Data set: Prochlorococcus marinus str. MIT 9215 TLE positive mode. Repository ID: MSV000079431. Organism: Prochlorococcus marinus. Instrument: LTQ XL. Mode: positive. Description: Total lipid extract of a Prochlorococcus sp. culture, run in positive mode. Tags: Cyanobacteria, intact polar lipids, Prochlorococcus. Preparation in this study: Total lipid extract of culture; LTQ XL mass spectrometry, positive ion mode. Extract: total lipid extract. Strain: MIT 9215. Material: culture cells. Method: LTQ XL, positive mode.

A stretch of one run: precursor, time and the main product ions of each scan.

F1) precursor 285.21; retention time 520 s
(229.2136;999), (94.9833;781), (211.1044;556), (137.0609;544), (109.0757;462), (123.0990;371), (111.0827;354), (81.0389;325), (97.0972;216), (85.0348;215), (102.9670;109), (88.9733;109), (159.1569;64), (117.0745;59), (83.0258;44), (100.9788;43), (193.2097;41)

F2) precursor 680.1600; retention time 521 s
(661.3477;999), (662.3910;369), (649.4082;321), (648.2531;272), (621.3813;267), (623.3554;237), (619.2289;234), (647.3209;225), (473.2779;208), (620.3376;168), (387.3533;127), (669.8925;109), (593.5555;103), (643.5472;93), (531.4366;87), (637.5015;85), (650.3589;82), (474.3436;81), (607.5123;80), (445.3987;79), (605.5046;78), (537.5407;77), (644.4583;77), (646.4655;71), (635.2336;70), (663.4699;70), (563.5147;68), (429.3873;66)

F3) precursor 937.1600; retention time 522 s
(659.2438;999), (877.5858;821), (657.2249;802), (593.1986;616), (658.2608;606), (681.4619;600), (641.3506;593), (627.2727;552), (878.6593;378), (625.2005;326), (594.2328;270), (917.4133;262), (919.6789;228), (609.3463;227), (918.5931;199), (879.7032;164), (639.2713;159), (626.1794;148), (640.5163;147), (656.2853;139), (707.4100;139), (549.1959;139), (615.1920;133), (599.3267;132), (682.4522;128), (900.4445;128), (905.5615;125), (903.3381;116)

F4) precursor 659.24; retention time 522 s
(641.1606;999), (627.2279;734), (599.2834;477), (615.4011;461), (631.3848;412), (626.1796;409), (572.3618;281), (571.3411;230), (609.3550;223), (640.2098;216), (598.5574;167), (614.5781;165), (555.2739;141), (628.3033;126), (594.2194;123), (630.3984;122), (587.2322;121), (595.1072;118), (586.2849;115), (600.3171;110), (585.0867;92), (537.5329;89), (613.3736;87), (567.3477;79), (616.2786;74), (569.3281;68), (629.2877;67), (570.6170;60)

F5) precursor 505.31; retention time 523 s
(447.1674;999), (299.1437;704), (275.0982;644), (247.1128;404), (233.0775;342), (295.1970;283), (448.3029;232), (281.1271;168), (300.2766;102), (219.0687;83), (148.9497;83), (276.1261;78), (282.1192;62), (313.2734;53), (461.1847;52), (253.1982;50), (283.0425;49), (234.0752;49), (174.0550;42), (487.3010;40)

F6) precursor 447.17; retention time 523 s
(299.1534;999), (233.0682;154), (300.1484;132), (319.1465;80)

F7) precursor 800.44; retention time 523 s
(339.2764;999), (621.3905;944), (603.5600;627), (602.7045;112), (765.1584;80), (601.7726;46)

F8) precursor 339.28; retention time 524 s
(265.2217;999), (135.0250;227), (120.9642;188), (109.1343;149), (94.9803;148), (123.0749;127), (163.0966;107), (111.0332;105), (321.1226;76), (139.0906;75), (151.1054;72), (149.0907;49), (181.1734;48), (227.2178;48), (106.9109;47), (167.0956;46), (153.0900;45), (157.0101;44), (97.1008;42)

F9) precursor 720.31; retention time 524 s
(285.2336;999), (311.3095;597), (522.5952;384), (523.5236;355), (286.2350;337), (312.3397;332), (521.5814;284), (540.5823;270), (539.4722;261), (313.2905;230), (509.3033;201), (685.3787;150), (399.2113;130), (467.2960;119), (495.3044;116), (683.4018;95), (489.2805;94), (684.3873;93), (701.3771;88), (400.2584;81), (447.2583;80), (661.3284;73), (461.3043;66), (538.5650;55), (687.4129;49), (703.1825;48), (510.2946;44), (496.3102;41)

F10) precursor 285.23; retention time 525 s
(229.2589;999), (109.0872;814), (95.0108;660), (211.1236;551), (80.9413;531), (123.1231;450), (230.2178;431), (111.0619;294), (97.0647;292), (137.1422;192), (84.9410;160), (103.0881;134), (86.0476;104), (173.1608;104), (110.0340;89), (151.0944;89), (124.1675;81), (83.0517;78), (138.9380;77), (99.0392;75), (145.1234;71), (98.0315;66), (89.0058;65), (82.0023;62), (135.0408;59), (96.0605;58), (138.1261;53), (192.9880;42)

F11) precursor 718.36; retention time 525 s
(285.2061;999), (311.2679;760), (521.4301;639), (539.2858;346), (509.2842;202), (683.4001;124), (399.3169;115), (495.2751;82), (661.3752;80), (467.3265;80), (489.2433;77), (447.3699;66), (461.2083;53), (682.5731;52), (381.2586;48), (577.5693;43), (313.1806;42)

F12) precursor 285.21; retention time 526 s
(229.2617;999), (94.9727;446), (109.1156;351), (123.0658;324), (81.0197;312), (211.2444;310), (111.0133;209), (96.9757;169), (137.1402;164), (150.9087;94), (102.8840;54), (116.9919;44)

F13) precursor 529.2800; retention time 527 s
(485.3022;999), (501.3027;609), (473.3249;540), (483.3085;338), (486.3326;274), (470.2480;243), (487.2990;213), (474.3469;211), (502.3015;189), (457.2790;151), (484.2320;145), (500.4107;123), (467.2544;119), (472.3627;119), (471.2649;106), (456.1984;85), (488.3781;72), (511.2158;68), (458.4124;48)

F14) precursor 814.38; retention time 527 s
(795.3913;999), (616.6267;751), (753.2958;751), (804.9713;687), (796.6904;594), (619.0762;585), (779.4293;486), (781.6277;411), (780.9557;322), (538.8297;320), (777.5510;309), (701.5396;300), (327.2867;292), (617.9961;276), (778.5982;265), (634.6094;258), (765.1413;255), (741.5297;227), (635.7354;221), (768.3517;215), (782.5375;205), (770.4587;193), (798.5025;182), (740.5092;177), (605.4302;171), (311.3065;171), (353.3763;161), (698.7048;161)

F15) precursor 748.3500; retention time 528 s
(313.2378;999), (568.2661;730), (551.5580;488), (311.2133;438), (314.3688;403), (569.0889;350), (567.2012;328), (312.2536;302), (731.5069;276), (730.2534;274), (550.5309;272), (689.2355;200), (729.2022;174), (495.3751;148), (687.2521;143), (713.2650;142), (285.3167;135), (341.4144;118), (715.2784;98), (371.3614;92), (720.2704;89), (549.5007;85), (688.3515;84), (716.4899;78), (717.4448;77), (695.0618;67), (544.4411;65), (493.4717;50)

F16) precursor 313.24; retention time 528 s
(108.9788;999), (122.9910;593), (95.0629;521), (220.1687;460), (258.2813;409), (239.2378;378), (96.9350;375), (137.0839;220), (240.1371;215), (215.2717;174), (103.0409;167), (150.1480;162), (151.1450;146), (157.0730;143), (139.0315;135), (219.2321;122), (107.1158;117), (116.8942;115), (237.1979;91), (148.9750;81), (135.1150;80), (256.1622;78), (187.2187;66), (110.1020;65), (111.1416;62), (93.0819;59), (221.2035;58), (222.2393;55)

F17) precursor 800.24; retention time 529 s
(339.3079;999), (603.6702;663), (621.6265;618), (619.5110;593), (601.4679;534), (602.5668;480), (620.5574;475), (643.4357;459), (765.2763;416), (503.3162;414), (337.3073;239), (327.2419;228), (766.8366;206), (525.5079;206), (660.1442;166), (781.6147;158), (783.4163;134), (353.3584;121), (782.5147;120), (265.3047;116), (638.2411;114), (558.5847;109), (459.5251;108), (605.0658;105), (641.7090;93), (768.2989;92), (752.7797;90), (221.1622;88)

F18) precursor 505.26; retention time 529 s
(447.1838;999), (299.1521;838), (275.0701;690), (247.0456;391), (233.0160;279), (281.1259;248), (295.1938;240), (448.3419;213), (282.1752;130), (300.1078;112), (276.1389;100), (219.0951;81), (253.1541;71), (283.1877;67), (174.1528;64), (149.0766;57), (488.4146;55), (293.1827;53), (313.1614;53), (331.3004;51), (487.3285;50), (478.2744;50), (461.2305;44), (473.3447;44), (490.2859;40)

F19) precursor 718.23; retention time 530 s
(285.1926;999), (311.2457;768), (521.4708;699), (509.4110;228), (539.5443;179), (683.3842;160), (495.3749;154), (661.4409;152), (538.7397;151), (699.3952;113), (489.2516;111), (447.2516;106), (682.3610;99), (467.3279;97), (399.3056;87), (513.3001;87), (577.6146;87), (461.2719;80), (685.3321;77), (657.4250;60), (701.2346;56), (303.0922;54), (687.5170;49), (537.3849;48), (700.4082;46), (686.2820;46), (529.4005;45), (381.3712;42)

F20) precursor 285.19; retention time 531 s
(229.2766;999), (95.0812;533), (109.0730;420), (211.2064;339), (137.0707;310), (123.0438;277), (97.0480;263), (81.0105;236), (111.0825;210), (85.0103;112), (151.0291;97), (193.2296;84), (89.1073;84), (82.9481;83), (173.0585;77), (209.2686;52)

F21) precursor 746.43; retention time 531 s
(313.3094;999), (567.3250;805), (311.2745;665), (549.5744;430), (566.4289;131), (729.0933;72), (687.2914;43), (711.5546;41), (604.6212;40)

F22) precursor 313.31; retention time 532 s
(257.2924;999), (95.0602;443), (123.1038;340), (109.0155;284), (96.9611;204), (239.2194;182), (111.1198;132), (159.0760;69), (151.1302;55), (125.0171;50), (144.9325;48), (238.2815;48), (187.0627;48), (215.0365;47), (139.1499;47), (137.1672;45), (93.0375;44), (114.9932;41)

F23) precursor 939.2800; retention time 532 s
(661.2088;999), (659.2481;960), (619.2254;707), (897.4195;528), (627.3080;521), (660.1933;498), (641.2175;376), (628.2932;319), (642.2675;211), (658.5095;189), (601.2839;185), (609.2640;154), (629.2844;153), (919.4504;139), (643.2386;115), (610.3011;100), (920.5305;91), (905.3579;89), (907.4828;84), (893.1299;73), (906.4173;73), (879.6330;61), (611.2937;60), (921.4493;58), (894.4451;53), (615.4456;51), (572.3359;45), (896.8129;45)

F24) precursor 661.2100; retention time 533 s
(619.2209;999), (642.2352;228), (601.3138;218), (628.1946;205), (600.2870;170), (610.2339;141), (629.2447;117), (573.3002;104), (616.2995;92), (632.0853;88), (643.1765;72), (633.3442;50)

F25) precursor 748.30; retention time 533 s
(313.2662;999), (568.3401;860), (311.2506;614), (567.2070;576), (314.2545;438), (312.2751;283), (550.5891;267), (549.5273;179), (566.4687;123), (551.5934;83), (729.2237;75), (730.1832;56), (285.2256;44), (712.4457;41)

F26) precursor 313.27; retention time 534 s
(257.2040;999), (238.2691;811), (95.0208;508), (108.9607;497), (258.2338;382), (123.0578;380), (220.1035;339), (239.2747;308), (256.3056;283), (97.0561;216), (221.1811;157), (102.9469;156), (237.2794;154), (150.0993;152), (125.1240;151), (137.0607;129), (96.1038;125), (151.1536;113), (93.0735;112), (149.0815;101), (201.1439;95), (240.2488;94), (110.9807;94), (124.0541;84), (88.9747;77), (219.0913;73), (179.1605;66), (122.1043;62)

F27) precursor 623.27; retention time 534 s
(605.2898;999), (536.3058;807), (579.3458;451), (563.3214;406), (606.3084;344), (519.3707;279), (537.3562;245), (564.3203;188), (580.3486;148), (535.2928;129), (520.3394;81), (501.4044;49), (595.3334;44)

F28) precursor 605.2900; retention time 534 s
(545.2424;999), (546.2877;238), (577.2764;193), (529.3477;84), (573.3297;82), (587.2495;54), (501.3724;45)

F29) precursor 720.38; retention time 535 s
(285.2260;999), (523.5074;678), (313.2552;604), (540.3713;513), (286.2660;398), (685.3134;368), (509.3588;349), (311.2994;344), (312.3013;324), (522.4709;291), (541.1968;287), (661.3762;220), (489.3856;209), (684.6102;207), (495.3688;199), (467.3097;195), (687.3426;156), (447.2191;149), (539.3374;144), (521.4819;121), (461.3449;113), (513.3148;107), (702.2731;101), (703.2750;99), (510.4074;98), (701.4445;84), (400.3054;81), (688.4495;80)

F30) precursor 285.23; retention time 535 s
(229.2463;999), (94.9311;675), (211.0912;468), (80.9803;328), (137.1010;299), (109.0564;279), (111.1026;251), (96.9987;232), (123.0448;152), (212.1405;125), (230.2309;109), (96.0637;108), (85.1217;102), (151.0278;102), (124.1163;85), (138.1613;81), (117.0185;80), (102.9659;71), (193.0406;68), (136.0604;55), (81.8737;50), (109.9521;41)
